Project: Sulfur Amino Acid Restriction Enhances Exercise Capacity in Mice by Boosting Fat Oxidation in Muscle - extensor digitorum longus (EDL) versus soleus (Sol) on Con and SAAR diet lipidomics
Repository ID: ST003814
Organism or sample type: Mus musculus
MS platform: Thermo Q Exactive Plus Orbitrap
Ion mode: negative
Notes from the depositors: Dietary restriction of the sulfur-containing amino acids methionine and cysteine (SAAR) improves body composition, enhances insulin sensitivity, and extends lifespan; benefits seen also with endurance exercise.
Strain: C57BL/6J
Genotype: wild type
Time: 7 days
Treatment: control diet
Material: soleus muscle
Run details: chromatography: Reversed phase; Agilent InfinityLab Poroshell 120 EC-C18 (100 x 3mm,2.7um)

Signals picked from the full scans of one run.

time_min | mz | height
9.45 | 670.408 | 2.0e5
9.48 | 367.189 | 1.4e6
9.48 | 237.165 | 1.1e6
9.48 | 273.186 | 7.5e5
9.48 | 239.181 | 7.2e5
9.48 | 369.301 | 6.7e5
9.48 | 253.160 | 3.5e5
9.48 | 425.327 | 3.2e5
9.48 | 608.357 | 3.0e5
9.48 | 630.378 | 2.9e5
9.48 | 715.443 | 2.6e5
9.48 | 239.144 | 2.0e5
9.48 | 598.433 | 1.5e5
9.50 | 251.202 | 1.0e6
9.50 | 695.312 | 8.5e5
9.50 | 737.404 | 7.1e5
9.50 | 397.369 | 6.2e5
9.50 | 764.423 | 6.1e5
9.50 | 886.509 | 5.4e5
9.50 | 514.375 | 4.3e5
9.50 | 597.453 | 4.1e5
9.50 | 313.275 | 4.0e5
9.50 | 487.357 | 3.9e5
9.50 | 653.479 | 2.9e5
9.50 | 489.354 | 2.8e5
9.50 | 203.144 | 2.7e5
9.50 | 393.337 | 2.7e5
9.50 | 479.283 | 2.6e5
9.50 | 535.437 | 2.4e5
9.50 | 619.435 | 2.1e5
9.50 | 503.315 | 2.0e5
9.50 | 631.382 | 1.9e5
9.50 | 660.237 | 1.8e5
9.50 | 636.389 | 1.7e5
9.50 | 611.489 | 1.6e5
9.50 | 469.332 | 1.6e5
9.50 | 467.411 | 1.6e5
9.50 | 995.574 | 1.5e5
9.52 | 955.630 | 1.3e6
9.52 | 935.499 | 9.3e5
9.52 | 732.446 | 5.4e5
9.52 | 698.287 | 4.5e5
9.52 | 464.037 | 3.4e5
9.52 | 309.174 | 3.3e5
9.52 | 585.395 | 3.1e5
9.52 | 671.267 | 3.0e5
9.52 | 521.327 | 3.0e5
9.52 | 361.275 | 2.8e5
9.52 | 976.550 | 2.7e5
9.52 | 481.243 | 2.5e5
9.52 | 520.054 | 2.3e5
9.52 | 471.083 | 2.3e5
9.52 | 689.380 | 2.2e5
9.52 | 671.414 | 2.2e5
9.52 | 403.285 | 2.0e5
9.55 | 724.276 | 1.1e6
9.55 | 300.038 | 1.0e6
9.55 | 611.411 | 9.7e5
9.55 | 528.182 | 9.4e5
9.55 | 703.396 | 8.7e5
9.55 | 437.236 | 7.3e5
9.55 | 850.458 | 7.0e5
9.55 | 285.243 | 6.6e5
9.55 | 823.440 | 6.1e5
9.55 | 847.485 | 5.7e5
9.55 | 463.208 | 5.5e5
9.55 | 433.332 | 5.2e5
9.55 | 988.507 | 5.0e5
9.55 | 937.566 | 4.6e5
9.55 | 439.196 | 4.6e5
9.55 | 572.417 | 4.3e5
9.55 | 637.367 | 4.0e5
9.55 | 377.214 | 3.9e5
9.55 | 641.406 | 3.6e5
9.55 | 679.352 | 3.1e5
9.55 | 477.082 | 3.0e5
9.55 | 284.177 | 2.9e5
9.55 | 349.275 | 2.9e5
9.55 | 675.390 | 2.9e5
9.55 | 473.166 | 2.8e5
9.55 | 486.121 | 2.8e5
9.55 | 852.503 | 2.7e5
9.55 | 641.318 | 2.6e5
9.55 | 475.082 | 2.6e5
9.55 | 245.103 | 2.4e5
9.55 | 595.459 | 2.3e5
9.55 | 299.698 | 2.3e5
9.55 | 309.102 | 2.3e5
9.55 | 507.311 | 2.2e5
9.55 | 428.072 | 2.2e5
9.57 | 460.043 | 1.2e6
9.57 | 463.283 | 1.1e6
9.57 | 509.421 | 9.9e5
9.57 | 393.205 | 8.4e5
9.57 | 727.515 | 7.9e5
9.57 | 624.500 | 7.0e5
9.57 | 999.812 | 6.3e5
9.57 | 431.330 | 4.4e5
9.57 | 779.622 | 4.1e5
9.57 | 955.583 | 3.4e5
9.57 | 435.177 | 3.4e5
9.57 | 542.406 | 3.0e5
9.57 | 868.498 | 2.9e5
9.57 | 642.378 | 2.5e5
9.57 | 484.124 | 2.3e5
9.57 | 369.160 | 2.3e5
9.57 | 375.291 | 2.2e5
9.57 | 703.494 | 2.1e5
9.57 | 474.082 | 2.1e5
9.57 | 656.474 | 2.0e5
9.57 | 583.458 | 2.0e5
9.57 | 787.464 | 1.8e5
9.59 | 629.479 | 1.1e6
9.59 | 490.302 | 5.8e5
9.59 | 339.254 | 5.1e5
9.59 | 384.312 | 4.4e5
9.59 | 515.387 | 3.9e5
9.59 | 341.197 | 3.8e5
9.59 | 318.216 | 3.6e5
9.59 | 681.400 | 3.4e5
9.59 | 826.488 | 2.3e5
9.59 | 497.421 | 2.2e5
9.59 | 407.190 | 2.0e5
9.59 | 311.379 | 2.0e5
9.59 | 360.268 | 2.0e5
9.59 | 401.217 | 1.9e5
9.59 | 565.448 | 1.8e5
9.59 | 488.360 | 1.8e5
9.59 | 411.215 | 1.6e5
9.62 | 487.328 | 1.2e6
9.62 | 239.202 | 1.1e6
9.62 | 539.431 | 6.0e5
9.62 | 294.180 | 2.2e5
9.62 | 744.397 | 1.9e5
9.62 | 828.501 | 1.4e5
9.62 | 888.522 | 1.4e5
9.62 | 279.163 | 1.4e5
9.64 | 299.032 | 1.0e6
9.64 | 596.393 | 6.5e5
9.64 | 738.291 | 4.2e5
9.64 | 957.596 | 3.6e5
9.64 | 717.411 | 3.5e5
9.64 | 978.566 | 2.5e5
9.64 | 740.289 | 2.5e5
9.64 | 977.562 | 2.4e5
9.64 | 545.398 | 1.7e5
9.64 | 612.449 | 1.6e5
9.64 | 651.384 | 1.6e5
9.64 | 551.467 | 1.4e5
9.66 | 647.408 | 5.9e5
9.66 | 638.515 | 3.9e5
9.66 | 793.635 | 3.6e5
9.66 | 457.317 | 2.2e5
9.66 | 643.460 | 2.2e5
9.66 | 769.453 | 2.0e5
9.66 | 347.259 | 1.9e5
9.66 | 770.458 | 1.8e5
9.66 | 551.432 | 1.6e5
9.66 | 359.259 | 1.5e5
9.69 | 398.195 | 1.4e6
9.69 | 465.304 | 9.2e5
9.69 | 542.197 | 8.5e5
9.69 | 741.531 | 7.3e5
9.69 | 971.613 | 4.5e5
9.69 | 465.395 | 3.5e5
9.69 | 887.512 | 3.0e5
9.69 | 391.230 | 2.8e5
9.69 | 453.212 | 2.5e5
9.69 | 834.465 | 2.2e5
9.69 | 689.406 | 2.2e5
9.69 | 487.182 | 2.1e5
9.69 | 965.596 | 2.0e5
9.69 | 997.586 | 2.0e5
9.69 | 487.393 | 1.8e5
9.69 | 298.193 | 1.8e5
9.69 | 748.585 | 1.7e5
9.69 | 250.145 | 1.7e5
9.71 | 985.630 | 9.2e5
9.71 | 451.252 | 7.1e5
9.71 | 731.426 | 6.6e5
9.71 | 752.307 | 6.5e5
9.71 | 979.614 | 5.1e5
9.71 | 449.192 | 4.9e5
9.71 | 765.641 | 3.4e5
9.71 | 870.513 | 3.4e5
9.71 | 544.422 | 3.2e5
9.71 | 493.298 | 3.1e5
9.71 | 655.333 | 2.5e5
9.71 | 665.398 | 2.4e5
9.71 | 707.382 | 2.2e5
9.71 | 418.275 | 2.1e5
9.71 | 213.150 | 2.0e5
9.71 | 311.296 | 2.0e5
9.71 | 488.098 | 1.9e5
9.71 | 531.429 | 1.7e5
9.71 | 515.301 | 1.5e5
9.71 | 340.294 | 1.4e5
9.71 | 746.357 | 1.4e5
9.73 | 481.426 | 1.0e6
9.73 | 474.059 | 1.0e6
